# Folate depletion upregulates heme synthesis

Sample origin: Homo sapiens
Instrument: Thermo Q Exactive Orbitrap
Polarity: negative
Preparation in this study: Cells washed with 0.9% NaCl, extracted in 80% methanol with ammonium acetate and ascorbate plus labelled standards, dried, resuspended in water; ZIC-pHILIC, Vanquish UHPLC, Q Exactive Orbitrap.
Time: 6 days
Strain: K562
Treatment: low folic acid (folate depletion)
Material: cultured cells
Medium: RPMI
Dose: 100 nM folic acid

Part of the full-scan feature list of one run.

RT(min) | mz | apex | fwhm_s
5.45 | 217.083 | 8.4e5 | 15
5.52 | 89.024 | 4.5e6 | 15
5.52 | 129.019 | 1.2e6 | 39
5.59 | 200.020 | 7.4e7 | 39
5.61 | 433.074 | 8.6e5 | 15
5.63 | 156.030 | 2.8e7 | 41
5.63 | 141.007 | 1.4e6 | 39
5.66 | 401.047 | 1.1e7 | 35
5.66 | 124.004 | 8.5e6 | 41
5.66 | 167.994 | 1.2e6 | 32
5.66 | 96.009 | 1.2e6 | 26
5.70 | 423.029 | 1.8e6 | 36
5.74 | 89.024 | 3.8e6 | 20
5.88 | 130.087 | 1.4e7 | 17
5.92 | 243.014 | 9.4e5 | 26
5.99 | 94.981 | 1.3e6 | 33
6.19 | 229.083 | 1.1e6 | 22
6.21 | 203.082 | 1.5e6 | 20
6.24 | 148.044 | 8.5e5 | 17
6.53 | 384.057 | 1.6e6 | 11
6.57 | 128.035 | 1.4e7 | 9
6.59 | 269.077 | 1.1e7 | 13
6.61 | 327.036 | 1.6e8 | 10
6.61 | 157.014 | 4.9e7 | 11
6.61 | 186.041 | 2.1e6 | 13
6.61 | 164.056 | 9.9e5 | 11
6.64 | 163.014 | 4.2e6 | 9
6.64 | 207.051 | 3.2e6 | 22
6.64 | 239.019 | 1.2e6 | 8
6.64 | 203.019 | 8.2e5 | 15
6.68 | 127.004 | 4.2e7 | 11
6.68 | 124.988 | 1.0e7 | 13
6.68 | 161.009 | 5.5e6 | 24
6.68 | 186.017 | 4.3e6 | 15
6.68 | 397.039 | 3.2e6 | 9
6.68 | 139.999 | 3.0e6 | 9
6.68 | 94.980 | 2.4e6 | 9
6.68 | 141.019 | 2.0e6 | 13
6.68 | 125.996 | 1.5e6 | 13
6.68 | 243.014 | 1.0e6 | 10
6.68 | 186.957 | 8.9e5 | 11
6.71 | 187.025 | 5.0e8 | 13
6.71 | 154.998 | 9.5e7 | 13
6.71 | 169.014 | 4.7e7 | 13
6.71 | 111.009 | 7.9e6 | 13
6.71 | 89.024 | 5.6e6 | 6
6.71 | 159.030 | 4.2e6 | 13
6.71 | 355.031 | 3.0e6 | 10
6.71 | 83.014 | 2.6e6 | 13
6.71 | 148.985 | 1.6e6 | 15
6.71 | 143.035 | 1.5e6 | 13
6.71 | 185.009 | 1.3e6 | 13
6.71 | 184.025 | 1.2e6 | 15
6.73 | 375.057 | 6.3e6 | 10
6.75 | 415.052 | 2.2e6 | 12
6.75 | 223.025 | 2.0e6 | 43
6.75 | 354.047 | 1.8e6 | 13
6.75 | 192.051 | 9.1e5 | 15
6.78 | 75.009 | 3.3e6 | 6
6.78 | 200.020 | 2.9e6 | 15
6.78 | 187.034 | 1.7e6 | 6
6.89 | 159.011 | 1.3e7 | 11
6.89 | 158.014 | 3.3e6 | 11
6.89 | 290.034 | 1.9e6 | 13
6.89 | 132.030 | 1.3e6 | 13
6.89 | 99.009 | 1.1e6 | 22
6.93 | 75.009 | 3.1e7 | 9
6.93 | 243.051 | 8.2e6 | 13
6.93 | 112.051 | 1.8e6 | 13
6.93 | 287.041 | 8.1e5 | 15
7.00 | 116.072 | 3.5e6 | 13
7.00 | 228.999 | 9.3e5 | 20
7.04 | 212.020 | 1.6e6 | 24
7.04 | 357.046 | 1.6e6 | 13
7.07 | 191.020 | 3.2e6 | 26
7.07 | 129.019 | 2.6e6 | 17
7.07 | 301.020 | 8.4e5 | 18
7.13 | 233.030 | 1.2e6 | 16
7.18 | 94.980 | 3.0e6 | 39
7.18 | 160.025 | 9.1e5 | 15
7.22 | 277.056 | 1.6e6 | 13
7.27 | 259.093 | 1.7e6 | 12
7.29 | 114.056 | 1.2e7 | 13
7.29 | 285.073 | 2.7e6 | 10
7.29 | 290.051 | 1.1e6 | 11
7.33 | 105.019 | 1.1e7 | 9
7.33 | 237.061 | 2.6e6 | 12
7.35 | 245.078 | 1.3e6 | 13
7.44 | 105.015 | 1.7e6 | 11
7.44 | 153.019 | 8.2e5 | 15
7.47 | 105.015 | 2.3e6 | 11
7.51 | 105.019 | 3.4e8 | 15
7.51 | 219.032 | 9.6e7 | 19
7.51 | 218.035 | 2.4e7 | 19
7.51 | 253.002 | 8.9e6 | 12
7.51 | 180.066 | 4.9e6 | 15
7.51 | 341.018 | 4.7e6 | 7
7.51 | 306.076 | 2.1e6 | 12
7.51 | 234.991 | 1.5e6 | 9
7.54 | 105.016 | 2.3e6 | 11
7.54 | 105.022 | 1.8e6 | 13
7.54 | 149.045 | 1.6e6 | 17
7.54 | 105.024 | 9.6e5 | 15
7.62 | 240.015 | 2.5e6 | 16
7.65 | 269.030 | 1.1e6 | 15
7.65 | 157.014 | 1.1e6 | 22
7.72 | 233.030 | 1.6e6 | 13
7.76 | 146.046 | 2.7e6 | 13
7.76 | 197.009 | 1.8e6 | 20
7.80 | 105.019 | 2.5e7 | 13
7.80 | 142.014 | 2.0e6 | 17
7.80 | 170.993 | 1.9e6 | 15
7.83 | 190.036 | 3.5e6 | 28
7.83 | 88.004 | 2.9e6 | 7
7.83 | 127.004 | 2.5e6 | 17
7.87 | 130.014 | 4.2e6 | 28
7.91 | 87.020 | 5.3e6 | 13
7.92 | 259.046 | 7.9e5 | 13
7.94 | 88.004 | 6.8e6 | 13
7.94 | 249.042 | 6.7e6 | 17
7.94 | 248.046 | 1.7e6 | 17
7.94 | 323.079 | 9.6e5 | 13
7.98 | 111.020 | 1.4e6 | 17
8.01 | 287.052 | 3.6e6 | 15
8.01 | 350.073 | 2.5e6 | 18
8.01 | 297.025 | 2.2e6 | 17
8.01 | 230.030 | 8.8e5 | 13
8.05 | 94.980 | 2.9e6 | 65
8.05 | 298.057 | 1.1e6 | 12
8.05 | 75.009 | 8.1e5 | 15
8.05 | 164.039 | 7.9e5 | 11
8.09 | 201.052 | 9.3e6 | 13
8.16 | 137.034 | 8.1e6 | 6
8.16 | 309.063 | 1.3e6 | 10
8.16 | 157.011 | 1.0e6 | 13
8.19 | 75.009 | 1.6e7 | 9
8.19 | 117.019 | 5.3e6 | 6
8.19 | 211.001 | 3.3e6 | 13
8.19 | 134.987 | 2.0e6 | 6
8.19 | 213.004 | 9.7e5 | 17
8.23 | 165.040 | 8.8e6 | 13
8.23 | 135.022 | 3.2e6 | 9
8.25 | 429.073 | 1.0e6 | 12
8.26 | 135.030 | 2.3e9 | 15
8.26 | 271.067 | 1.2e7 | 12
8.26 | 117.019 | 7.9e6 | 11
8.26 | 89.024 | 7.7e6 | 13
8.26 | 281.057 | 5.9e6 | 30
8.26 | 169.014 | 1.7e6 | 19
8.26 | 71.014 | 1.7e6 | 13
8.26 | 245.043 | 1.7e6 | 11
8.26 | 248.041 | 8.6e5 | 9
8.26 | 87.009 | 8.1e5 | 17
8.26 | 99.009 | 8.0e5 | 13
8.28 | 296.016 | 1.0e6 | 9
8.30 | 293.049 | 1.2e7 | 14
8.30 | 445.051 | 1.2e6 | 11
8.30 | 135.048 | 1.1e6 | 9
8.30 | 135.016 | 9.2e5 | 17
8.30 | 309.023 | 8.3e5 | 13
8.34 | 279.053 | 3.1e8 | 29
8.34 | 278.056 | 7.6e7 | 29
8.34 | 313.023 | 3.6e7 | 13
8.34 | 295.012 | 1.8e7 | 12
8.34 | 431.050 | 1.5e7 | 12
8.34 | 391.000 | 1.9e6 | 15
8.34 | 135.046 | 1.7e6 | 15
8.34 | 282.060 | 1.0e6 | 4
8.34 | 451.068 | 8.3e5 | 17
8.37 | 135.036 | 6.5e6 | 17
8.37 | 135.038 | 1.2e6 | 19
8.37 | 279.065 | 9.7e5 | 15
8.41 | 356.026 | 1.2e6 | 19
8.41 | 192.988 | 9.6e5 | 24
8.44 | 249.042 | 1.4e6 | 15
8.44 | 486.110 | 1.1e6 | 15
8.48 | 129.019 | 1.1e7 | 6
8.51 | 202.036 | 4.0e6 | 17
8.51 | 190.036 | 2.2e6 | 11
8.51 | 386.050 | 2.2e6 | 9
8.51 | 239.003 | 2.1e6 | 7
8.51 | 350.073 | 1.9e6 | 9
8.51 | 223.025 | 1.5e6 | 14
8.51 | 92.928 | 1.3e6 | 11
8.51 | 329.063 | 1.2e6 | 15
8.51 | 98.967 | 9.9e5 | 17
8.51 | 94.925 | 9.8e5 | 11
8.51 | 170.009 | 8.5e5 | 15
8.55 | 191.020 | 1.1e7 | 11
8.55 | 96.970 | 2.6e6 | 17
8.55 | 273.072 | 2.1e6 | 10
8.55 | 275.041 | 2.0e6 | 12
8.55 | 85.029 | 1.4e6 | 11
8.55 | 383.047 | 1.2e6 | 8
8.55 | 130.023 | 1.1e6 | 11
8.55 | 147.030 | 8.4e5 | 11
8.57 | 335.042 | 1.1e7 | 9
8.57 | 334.046 | 2.6e6 | 9
8.59 | 215.033 | 1.3e7 | 15
8.59 | 143.010 | 8.3e5 | 9
8.73 | 153.019 | 2.5e6 | 17
8.73 | 118.051 | 2.0e6 | 13
8.76 | 323.079 | 1.5e7 | 35
8.76 | 322.083 | 3.9e6 | 35
8.76 | 154.062 | 3.1e6 | 15
8.76 | 237.061 | 8.0e5 | 32
8.80 | 171.006 | 5.2e6 | 13
8.80 | 211.001 | 3.3e6 | 13
8.80 | 215.020 | 2.0e6 | 13
8.80 | 242.080 | 8.5e5 | 12
8.82 | 318.096 | 2.6e6 | 12
8.84 | 130.051 | 5.4e6 | 13
8.84 | 195.051 | 1.5e6 | 13
8.84 | 256.095 | 1.1e6 | 11
8.84 | 197.022 | 9.8e5 | 13
8.86 | 273.073 | 1.6e6 | 12
8.87 | 165.040 | 1.6e7 | 15
8.87 | 309.063 | 1.1e7 | 11
8.87 | 308.067 | 2.7e6 | 11
8.87 | 339.074 | 2.2e6 | 9
8.91 | 113.036 | 5.4e6 | 13
8.91 | 185.020 | 4.8e6 | 13
8.91 | 228.999 | 1.3e6 | 12
8.91 | 300.017 | 8.4e5 | 12
8.93 | 353.090 | 4.3e6 | 13
8.93 | 352.093 | 1.1e6 | 13
8.94 | 199.036 | 8.0e5 | 15
8.98 | 155.994 | 1.5e7 | 17
8.98 | 359.062 | 2.0e6 | 12
8.98 | 288.036 | 9.5e5 | 14
8.98 | 351.074 | 8.1e5 | 24
8.98 | 343.031 | 7.9e5 | 24
9.04 | 329.051 | 1.5e6 | 13
9.04 | 346.056 | 9.9e5 | 12
9.05 | 279.053 | 3.8e7 | 4
9.05 | 278.056 | 9.5e6 | 4
9.05 | 313.023 | 4.4e6 | 4
9.05 | 113.024 | 1.4e6 | 26
9.09 | 367.105 | 2.4e6 | 11
9.09 | 318.076 | 1.9e6 | 14
9.09 | 354.047 | 1.4e6 | 12
9.12 | 325.125 | 1.2e6 | 7
9.14 | 662.103 | 4.9e6 | 13
9.14 | 540.053 | 3.5e6 | 13
9.16 | 94.981 | 2.9e6 | 134
9.16 | 245.030 | 2.5e6 | 11
9.16 | 195.051 | 2.4e6 | 11
9.16 | 313.113 | 1.1e6 | 9
9.16 | 217.046 | 8.8e5 | 11
9.20 | 167.044 | 1.9e6 | 13
9.20 | 124.007 | 1.1e6 | 6
9.23 | 145.062 | 8.3e7 | 13
9.23 | 127.051 | 7.9e6 | 13
9.23 | 128.035 | 4.1e6 | 13
9.30 | 124.007 | 2.7e6 | 11
9.30 | 185.995 | 1.0e6 | 13
9.30 | 118.051 | 8.2e5 | 13
9.34 | 186.004 | 1.4e8 | 17
9.34 | 114.019 | 8.6e7 | 17
9.34 | 373.016 | 8.5e6 | 13
9.34 | 86.025 | 6.0e6 | 17
9.34 | 394.998 | 3.8e6 | 13
9.34 | 141.007 | 1.9e6 | 13
9.34 | 142.014 | 1.8e6 | 17
9.34 | 332.062 | 1.1e6 | 20
9.34 | 207.986 | 8.0e5 | 13
9.38 | 131.046 | 7.1e6 | 13
9.38 | 113.036 | 1.3e6 | 13
9.38 | 185.996 | 9.1e5 | 15
9.38 | 161.045 | 8.7e5 | 11
9.52 | 306.076 | 1.2e8 | 14
9.52 | 493.088 | 1.7e6 | 15
9.52 | 272.088 | 1.6e6 | 12
9.52 | 635.145 | 1.2e6 | 12
9.52 | 359.062 | 1.1e6 | 12
9.54 | 328.058 | 1.7e6 | 15
9.54 | 613.162 | 1.3e6 | 9
9.55 | 152.534 | 2.7e6 | 15
9.59 | 476.098 | 2.4e6 | 13
9.59 | 157.014 | 1.1e6 | 13
9.59 | 102.056 | 1.1e6 | 6
9.64 | 318.046 | 5.7e6 | 12
9.70 | 128.035 | 1.8e7 | 13
9.70 | 102.056 | 1.0e7 | 13
9.70 | 203.020 | 3.6e6 | 19
9.70 | 214.048 | 3.1e6 | 13
9.70 | 168.028 | 2.0e6 | 13
9.70 | 104.035 | 1.7e6 | 15
9.70 | 315.081 | 1.5e6 | 11
9.73 | 174.041 | 1.3e8 | 13
9.73 | 146.046 | 1.2e8 | 13
9.73 | 130.051 | 8.4e6 | 13
9.73 | 156.030 | 1.4e6 | 15
9.73 | 416.083 | 1.3e6 | 15
9.73 | 115.004 | 8.5e5 | 11
9.77 | 96.970 | 3.2e6 | 15
9.77 | 182.059 | 2.9e6 | 17
9.77 | 244.059 | 1.8e6 | 13
9.77 | 88.040 | 7.9e5 | 13
9.84 | 408.078 | 7.0e6 | 17
9.84 | 267.072 | 8.5e5 | 13
9.86 | 297.036 | 6.5e6 | 14
9.87 | 279.053 | 3.7e6 | 6
9.87 | 199.025 | 3.3e6 | 19
9.87 | 197.009 | 1.7e6 | 21
9.89 | 364.052 | 8.6e5 | 14
9.91 | 132.030 | 5.3e7 | 13
9.91 | 201.004 | 2.6e6 | 11
9.91 | 287.049 | 1.4e6 | 8
9.91 | 267.014 | 1.3e6 | 33
9.91 | 154.012 | 1.1e6 | 13
9.95 | 171.006 | 5.0e6 | 11
9.95 | 278.051 | 3.9e6 | 12
9.95 | 234.062 | 8.9e5 | 12
9.98 | 304.067 | 1.6e7 | 11
9.98 | 88.040 | 2.5e6 | 17
9.98 | 212.020 | 1.1e6 | 15
10.02 | 160.025 | 2.4e6 | 11
10.02 | 426.022 | 2.1e6 | 14
10.05 | 337.055 | 1.7e7 | 12
10.09 | 164.056 | 1.3e7 | 20
10.09 | 89.024 | 1.1e6 | 9
10.13 | 147.030 | 1.1e7 | 15
10.13 | 606.074 | 1.0e7 | 14
10.13 | 191.020 | 3.9e6 | 15
10.13 | 115.004 | 3.2e6 | 17
10.13 | 71.014 | 2.3e6 | 15
10.13 | 87.009 | 1.6e6 | 15
10.13 | 175.025 | 1.4e6 | 17
10.13 | 129.019 | 1.3e6 | 26
10.13 | 158.993 | 1.1e6 | 15
10.14 | 302.533 | 1.6e6 | 13
10.20 | 240.051 | 1.0e6 | 15
10.23 | 168.991 | 2.1e6 | 11
10.23 | 100.004 | 1.8e6 | 11
10.23 | 96.969 | 1.5e6 | 13
10.23 | 143.994 | 9.6e5 | 11
10.27 | 99.009 | 1.2e6 | 13
10.27 | 142.014 | 9.9e5 | 13
10.27 | 202.036 | 8.7e5 | 13
10.34 | 231.051 | 4.4e6 | 11
10.42 | 135.030 | 4.6e6 | 24
10.45 | 239.016 | 1.2e6 | 11
10.45 | 227.997 | 1.0e6 | 15
10.52 | 140.012 | 2.5e6 | 15
10.56 | 304.067 | 6.1e6 | 10
10.56 | 105.019 | 2.3e6 | 7
10.56 | 320.062 | 1.5e6 | 14
10.56 | 185.020 | 1.2e6 | 15
10.56 | 188.020 | 1.2e6 | 15
10.56 | 229.012 | 9.3e5 | 14
10.56 | 242.030 | 9.2e5 | 11
10.60 | 283.009 | 1.4e6 | 18
10.60 | 103.004 | 1.3e6 | 13
10.63 | 130.014 | 3.3e6 | 9
10.63 | 259.022 | 2.7e6 | 22
10.67 | 78.959 | 1.0e6 | 15
10.71 | 206.030 | 5.0e6 | 15
10.71 | 174.004 | 4.0e6 | 13
10.71 | 112.004 | 2.6e6 | 13
10.71 | 102.020 | 2.2e6 | 11
10.71 | 333.059 | 1.0e6 | 15
10.71 | 134.046 | 8.8e5 | 20
10.74 | 133.014 | 2.2e7 | 13
10.74 | 96.969 | 5.5e6 | 22
10.74 | 115.003 | 2.4e6 | 13
10.74 | 114.019 | 1.1e6 | 15
10.74 | 158.009 | 9.8e5 | 13
10.76 | 319.011 | 3.8e6 | 10
10.76 | 392.028 | 3.4e6 | 12
10.76 | 391.031 | 9.1e5 | 13
10.78 | 363.001 | 1.1e7 | 11
10.78 | 177.004 | 5.4e6 | 20
10.78 | 86.025 | 3.7e6 | 13
10.78 | 362.005 | 2.7e6 | 11
10.78 | 318.015 | 1.0e6 | 9
10.78 | 430.043 | 9.9e5 | 9
10.78 | 348.038 | 8.7e5 | 10
10.81 | 105.019 | 2.7e7 | 20
10.81 | 343.031 | 3.1e6 | 10
10.81 | 321.027 | 1.2e6 | 23
10.83 | 244.046 | 9.0e5 | 13
10.85 | 179.056 | 5.4e7 | 13
10.85 | 365.053 | 1.2e7 | 8
10.85 | 161.045 | 4.0e6 | 13
10.85 | 364.057 | 2.8e6 | 8
10.85 | 445.053 | 1.8e6 | 11
10.85 | 198.004 | 1.3e6 | 13
10.85 | 277.032 | 1.3e6 | 7
10.85 | 289.033 | 1.1e6 | 10
10.85 | 194.946 | 9.7e5 | 13
10.85 | 359.120 | 8.4e5 | 7
10.87 | 321.046 | 2.4e6 | 9
10.87 | 336.057 | 9.9e5 | 10
10.89 | 217.035 | 2.8e6 | 15
10.89 | 157.014 | 1.1e6 | 13
10.91 | 269.030 | 1.6e6 | 12
10.92 | 395.064 | 3.4e6 | 8
10.92 | 75.009 | 1.2e6 | 13
10.92 | 394.067 | 8.4e5 | 6
